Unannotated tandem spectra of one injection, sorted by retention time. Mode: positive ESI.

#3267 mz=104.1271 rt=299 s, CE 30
60.0811 100
58.0654 9

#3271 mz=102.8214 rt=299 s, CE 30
75.0999 100
74.0965 54
59.0687 24

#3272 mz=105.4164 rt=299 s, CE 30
61.0844 100
60.0811 81
59.0686 7
58.0653 7

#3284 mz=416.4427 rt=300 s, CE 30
130.0650 100
119.0855 78
260.1342 74
103.4262 74
70.8202 64
58.5958 61
389.5774 60
72.4072 58
50.3818 55
61.7571 54

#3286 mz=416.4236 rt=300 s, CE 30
217.6116 100
130.0651 73
217.5913 71
67.3733 58
366.2379 55
218.2241 53
100.6353 50
219.5536 49
161.4712 49
235.5647 49
142.1918 48

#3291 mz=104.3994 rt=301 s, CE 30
60.0811 100
58.0655 9

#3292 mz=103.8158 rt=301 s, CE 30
60.0811 100
58.0654 9

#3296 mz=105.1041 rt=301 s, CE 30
61.0844 100
60.0811 69
59.0689 8
58.0655 6

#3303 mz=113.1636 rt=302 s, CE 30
113.1636 100
69.1374 26
66.1156 1

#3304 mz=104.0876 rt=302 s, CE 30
60.0811 100
58.0654 8

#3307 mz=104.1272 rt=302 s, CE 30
60.0811 100
58.0655 8

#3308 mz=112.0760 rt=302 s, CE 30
70.0653 100

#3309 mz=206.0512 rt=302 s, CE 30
130.0652 100
189.0482 25
156.0682 11
162.0373 9
206.0489 5
155.0604 5

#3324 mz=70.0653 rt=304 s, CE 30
70.0653 100
68.0496 2

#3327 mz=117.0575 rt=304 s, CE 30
117.0574 100
90.0466 6
66.0466 2
71.0686 2
89.0385 1

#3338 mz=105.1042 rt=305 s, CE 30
61.0844 100
60.0811 70
59.0689 9
58.0655 6

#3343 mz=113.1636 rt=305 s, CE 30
71.0686 100
70.0653 64
85.9640 5

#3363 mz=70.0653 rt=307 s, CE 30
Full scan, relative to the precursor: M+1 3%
70.0653 100
68.0497 2

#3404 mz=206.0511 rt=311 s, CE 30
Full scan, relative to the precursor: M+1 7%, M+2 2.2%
130.0653 100
189.0483 24
156.0683 10
162.0374 9
155.0604 5
206.0490 5

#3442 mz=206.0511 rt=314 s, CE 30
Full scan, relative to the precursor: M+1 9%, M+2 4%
130.0653 100
189.0482 27
156.0682 10
162.0373 9
206.0491 6
155.0605 5

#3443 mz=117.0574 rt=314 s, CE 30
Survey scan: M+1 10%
117.0574 100
90.0466 7
66.0466 2
89.0386 1

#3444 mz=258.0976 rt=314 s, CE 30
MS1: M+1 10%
96.0444 100

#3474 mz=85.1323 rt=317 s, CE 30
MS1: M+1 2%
57.0338 100
55.0182 14
62.9448 9
62.9240 8

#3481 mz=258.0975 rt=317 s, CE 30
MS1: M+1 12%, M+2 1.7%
96.0444 100

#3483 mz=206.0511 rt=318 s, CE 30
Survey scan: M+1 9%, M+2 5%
130.0652 100
189.0482 24
156.0682 10
162.0373 9
206.0487 6
155.0605 5

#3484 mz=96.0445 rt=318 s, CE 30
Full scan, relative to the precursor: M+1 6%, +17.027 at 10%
96.0444 100
68.0497 3

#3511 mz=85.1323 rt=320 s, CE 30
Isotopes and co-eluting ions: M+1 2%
68.1296 100
66.1156 51
85.1323 45

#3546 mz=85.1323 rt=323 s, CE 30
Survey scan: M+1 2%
68.1296 100
66.1156 51
85.1323 46

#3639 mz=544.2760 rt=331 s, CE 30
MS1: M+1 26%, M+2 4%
88.0758 100

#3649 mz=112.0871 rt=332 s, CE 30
70.0653 100

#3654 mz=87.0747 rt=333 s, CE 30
70.0653 100

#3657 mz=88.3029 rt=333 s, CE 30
70.0653 100

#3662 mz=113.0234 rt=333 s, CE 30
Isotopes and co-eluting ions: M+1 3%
113.0234 100
67.0181 1
95.0130 1
71.0686 1
70.0652 1

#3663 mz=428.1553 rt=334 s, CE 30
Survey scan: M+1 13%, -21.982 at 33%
88.0758 100
179.1103 8

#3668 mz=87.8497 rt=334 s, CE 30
70.0653 100

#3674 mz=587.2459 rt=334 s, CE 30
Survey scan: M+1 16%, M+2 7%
88.0758 100

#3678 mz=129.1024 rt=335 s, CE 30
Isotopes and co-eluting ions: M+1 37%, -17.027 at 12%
129.1023 100
57.0451 32
111.0918 24
70.0652 3
85.0650 3
111.1477 2

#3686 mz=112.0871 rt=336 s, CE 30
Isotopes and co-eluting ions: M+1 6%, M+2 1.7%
70.0653 100

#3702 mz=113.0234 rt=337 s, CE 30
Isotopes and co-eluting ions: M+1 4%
113.0234 100
71.0685 2
95.0131 1
67.0182 1
70.0652 1

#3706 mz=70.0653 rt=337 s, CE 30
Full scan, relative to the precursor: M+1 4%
70.0653 100
68.0496 2

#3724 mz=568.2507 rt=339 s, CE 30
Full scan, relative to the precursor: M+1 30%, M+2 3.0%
112.0506 100

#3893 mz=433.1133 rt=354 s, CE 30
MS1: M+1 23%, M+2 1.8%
287.0553 100

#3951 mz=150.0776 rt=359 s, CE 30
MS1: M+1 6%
150.0775 100
150.0486 1
150.0996 1
150.1057 1

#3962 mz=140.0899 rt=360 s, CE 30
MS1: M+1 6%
140.0899 100
97.0841 6
113.0790 2
96.0447 1
95.0685 1

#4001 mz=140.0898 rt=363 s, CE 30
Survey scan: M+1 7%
140.0899 100
97.0841 6
113.0790 2
95.0685 1

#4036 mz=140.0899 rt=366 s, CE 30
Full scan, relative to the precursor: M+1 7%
140.0899 100
97.0842 6
113.0789 2

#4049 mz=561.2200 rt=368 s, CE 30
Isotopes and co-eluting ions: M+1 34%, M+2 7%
60.0559 100

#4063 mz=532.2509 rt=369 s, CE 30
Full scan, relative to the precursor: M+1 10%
60.0559 100
367.1172 5
355.1164 5
335.0919 4

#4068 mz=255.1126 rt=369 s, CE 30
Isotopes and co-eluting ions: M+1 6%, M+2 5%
60.0559 100

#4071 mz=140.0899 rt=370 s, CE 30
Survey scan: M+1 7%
140.0899 100
97.0841 6
113.0789 2

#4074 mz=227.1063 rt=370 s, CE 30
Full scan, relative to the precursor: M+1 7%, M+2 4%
196.0639 100

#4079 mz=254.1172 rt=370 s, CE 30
59.0607 100

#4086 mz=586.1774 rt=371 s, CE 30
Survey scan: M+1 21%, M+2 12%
196.0639 100
391.1205 6

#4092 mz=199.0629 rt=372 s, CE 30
199.0631 100
101.0792 6
115.0950 3
100.0757 2
155.0364 1
71.0685 1

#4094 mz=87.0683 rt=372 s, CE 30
70.0651 100
60.0128 81
57.8934 75

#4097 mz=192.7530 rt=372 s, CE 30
161.0600 100
69.0698 28
148.8959 22

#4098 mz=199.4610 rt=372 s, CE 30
101.0792 100
115.0949 45
100.0758 25
155.0370 13
71.0684 8
154.0328 7

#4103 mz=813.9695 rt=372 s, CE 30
217.9966 100
601.2664 64
541.1312 63
156.8806 57
87.0807 49
94.0095 48
93.1135 45

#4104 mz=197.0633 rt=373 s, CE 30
197.0667 100
101.0792 5
115.0949 2
100.0758 2
153.0410 1
108.0112 1

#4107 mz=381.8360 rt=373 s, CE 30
213.7945 100
217.1223 47
148.0602 18
189.1276 18
102.0553 14
130.0488 13
346.7198 11
64.0278 11
52.0121 10

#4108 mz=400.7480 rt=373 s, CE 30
218.8775 100
233.3271 71
290.0869 63
107.3861 58
62.4739 54
72.1529 54
149.1537 50
56.7010 50

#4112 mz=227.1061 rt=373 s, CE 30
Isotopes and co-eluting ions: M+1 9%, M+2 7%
196.0640 100

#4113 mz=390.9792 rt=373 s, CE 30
196.0640 100

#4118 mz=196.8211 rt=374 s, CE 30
101.0792 100
115.0948 51
100.0758 35
153.0411 19
108.0114 10

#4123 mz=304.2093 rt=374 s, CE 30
213.8666 100
179.1718 17
156.8360 16
179.9875 15

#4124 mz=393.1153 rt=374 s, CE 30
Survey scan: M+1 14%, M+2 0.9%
196.0641 100
198.0592 82
197.0672 11

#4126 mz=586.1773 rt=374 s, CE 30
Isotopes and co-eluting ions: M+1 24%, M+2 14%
196.0640 100
391.1204 6

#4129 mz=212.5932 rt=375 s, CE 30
196.0639 100
79.5953 9
54.0633 9
55.3947 9
64.1405 8

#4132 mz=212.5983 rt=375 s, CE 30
196.0643 100
50.9990 8
63.8227 7
112.9609 7
146.2000 7
50.3291 7

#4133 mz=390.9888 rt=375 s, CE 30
196.0640 100

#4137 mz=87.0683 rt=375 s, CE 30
72.0027 100
63.3836 93
61.7701 89

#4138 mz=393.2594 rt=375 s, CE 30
196.0641 100
198.0594 78
197.0672 11

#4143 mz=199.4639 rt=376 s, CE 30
101.0792 100
115.0950 46
100.0759 30
155.0363 15
110.0073 9
71.0684 8
154.0328 7

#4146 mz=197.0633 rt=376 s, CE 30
197.0668 100
101.0792 5
115.0950 3
100.0758 2
153.0410 1

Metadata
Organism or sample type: Arabidopsis thaliana
Mass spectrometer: Thermo Q Exactive HF hybrid Orbitrap
Method: HILIC amide, positive mode
Material: plant tissue
Data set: Arabidopsis Nit1 knockout metabolomics
Accession: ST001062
